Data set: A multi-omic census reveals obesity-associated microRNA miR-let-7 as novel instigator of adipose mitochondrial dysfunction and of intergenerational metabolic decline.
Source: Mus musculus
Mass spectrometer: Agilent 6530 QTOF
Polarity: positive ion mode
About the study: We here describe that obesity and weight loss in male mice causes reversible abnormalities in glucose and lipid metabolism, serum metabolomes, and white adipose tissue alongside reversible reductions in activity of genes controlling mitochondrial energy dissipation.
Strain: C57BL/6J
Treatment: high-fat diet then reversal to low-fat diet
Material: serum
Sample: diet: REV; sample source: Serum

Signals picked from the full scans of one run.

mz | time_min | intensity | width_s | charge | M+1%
204.043 | 3.49 | 8.4e2 | 2 | - | -
202.143 | 3.49 | 7.4e2 | 2 | - | -
188.068 | 3.50 | 4.0e3 | 2 | 1 | 14
550.162 | 3.50 | 2.3e3 | 2 | - | -
572.145 | 3.50 | 1.4e3 | 3 | - | -
369.113 | 3.50 | 1.3e3 | 3 | - | -
79.054 | 3.50 | 1.2e3 | 3 | - | -
407.069 | 3.50 | 9.8e2 | 3 | - | -
795.434 | 3.50 | 9.7e2 | 2 | - | -
685.283 | 3.50 | 9.4e2 | 1 | - | -
265.151 | 3.50 | 8.6e2 | 2 | - | -
266.011 | 3.50 | 3.1e3 | 4 | - | -
190.107 | 3.51 | 2.0e3 | 3 | - | -
320.095 | 3.51 | 9.1e2 | 2 | - | -
263.074 | 3.51 | 7.6e2 | 3 | - | -
298.116 | 3.51 | 6.8e2 | 2 | - | -
234.066 | 3.51 | 6.8e2 | 3 | - | -
42.034 | 3.51 | 1.4e3 | 2 | - | -
210.051 | 3.52 | 1.3e3 | 2 | - | -
305.090 | 3.52 | 1.3e3 | 1 | - | -
110.011 | 3.53 | 1.3e3 | 6 | - | -
180.993 | 3.53 | 7.0e2 | 4 | - | -
154.969 | 3.53 | 1.3e3 | 3 | - | -
321.061 | 3.53 | 7.6e2 | 3 | - | -
224.125 | 3.54 | 1.2e3 | 3 | - | -
250.094 | 3.55 | 3.8e3 | 2 | - | -
159.002 | 3.55 | 1.1e3 | 3 | - | -
183.984 | 3.55 | 8.9e2 | 2 | - | -
143.994 | 3.55 | 7.9e2 | 2 | - | -
138.963 | 3.56 | 7.9e2 | 4 | - | -
241.026 | 3.57 | 3.0e3 | 3 | - | -
71.050 | 3.57 | 2.6e3 | 3 | - | -
487.739 | 3.57 | 1.0e3 | 2 | - | -
170.985 | 3.57 | 8.7e2 | 3 | - | -
43.055 | 3.57 | 8.1e2 | 4 | - | -
834.397 | 3.58 | 3.4e3 | 2 | 1 | 39
433.672 | 3.58 | 3.3e3 | 2 | 2 | 51
373.035 | 3.58 | 2.7e3 | 2 | - | -
128.068 | 3.58 | 2.4e3 | 3 | - | -
310.130 | 3.58 | 1.3e3 | 8 | - | -
246.005 | 3.58 | 1.3e3 | 2 | - | -
418.204 | 3.58 | 1.2e3 | 2 | - | -
154.966 | 3.58 | 1.2e3 | 5 | - | -
184.031 | 3.58 | 1.2e3 | 3 | - | -
229.078 | 3.58 | 9.8e2 | 2 | - | -
187.023 | 3.58 | 8.1e2 | 3 | - | -
379.053 | 3.58 | 3.5e3 | 2 | - | -
265.080 | 3.58 | 3.2e3 | 3 | - | -
343.087 | 3.58 | 2.3e3 | 2 | - | -
418.691 | 3.58 | 2.1e3 | 2 | 2 | 60
425.685 | 3.58 | 1.5e3 | 2 | - | -
81.034 | 3.58 | 1.2e3 | 2 | - | -
197.038 | 3.58 | 1.1e3 | 3 | - | -
161.537 | 3.58 | 8.4e2 | 2 | - | -
243.098 | 3.59 | 2.9e3 | 3 | - | -
432.138 | 3.59 | 2.3e3 | 3 | - | -
267.096 | 3.59 | 2.1e3 | 2 | - | -
117.056 | 3.59 | 1.4e3 | 3 | - | -
393.139 | 3.59 | 1.4e3 | 3 | - | -
99.045 | 3.59 | 1.4e3 | 3 | - | -
530.136 | 3.59 | 9.6e2 | 2 | - | -
263.075 | 3.59 | 7.4e2 | 9 | - | -
100.156 | 3.59 | 1.4e3 | 5 | - | -
370.160 | 3.60 | 2.6e3 | 1 | 1 | 20
237.087 | 3.60 | 1.9e3 | 2 | - | -
83.062 | 3.60 | 1.1e3 | 3 | - | -
378.139 | 3.60 | 9.2e2 | 4 | - | -
61.038 | 3.60 | 8.6e2 | 2 | - | -
159.966 | 3.60 | 8.1e2 | 3 | - | -
221.089 | 3.60 | 7.7e2 | 1 | - | -
378.147 | 3.61 | 9.6e2 | 2 | - | -
186.075 | 3.61 | 7.0e2 | 17 | - | -
212.089 | 3.61 | 8.9e2 | 2 | - | -
318.152 | 3.62 | 3.8e3 | 2 | - | -
333.096 | 3.62 | 3.4e3 | 2 | - | -
136.049 | 3.62 | 2.2e3 | 9 | - | -
355.075 | 3.62 | 1.7e3 | 2 | - | -
167.011 | 3.62 | 1.6e3 | 5 | - | -
172.097 | 3.62 | 1.5e3 | 2 | - | -
190.106 | 3.62 | 1.3e3 | 2 | - | -
245.097 | 3.62 | 8.1e2 | 2 | - | -
116.071 | 3.62 | 2.2e3 | 4 | - | -
924.011 | 3.62 | 1.6e3 | 8 | - | -
201.996 | 3.62 | 1.6e3 | 2 | - | -
214.049 | 3.62 | 1.0e3 | 4 | - | -
176.092 | 3.63 | 1.2e3 | 7 | - | -
276.006 | 3.63 | 1.1e3 | 2 | - | -
345.986 | 3.63 | 1.0e3 | 2 | - | -
145.049 | 3.63 | 1.4e3 | 10 | - | -
98.984 | 3.64 | 1.5e3 | 18 | - | -
276.180 | 3.64 | 3.9e3 | 2 | - | -
194.118 | 3.64 | 2.2e3 | 10 | - | -
159.968 | 3.65 | 1.2e3 | 9 | - | -
110.015 | 3.66 | 1.2e3 | 3 | - | -
268.118 | 3.66 | 9.1e2 | 2 | - | -
173.079 | 3.66 | 1.8e3 | 8 | - | -
219.134 | 3.66 | 1.5e3 | 2 | - | -
226.128 | 3.66 | 1.4e3 | 2 | - | -
262.162 | 3.66 | 9.4e2 | 3 | - | -
221.092 | 3.66 | 8.9e2 | 4 | - | -
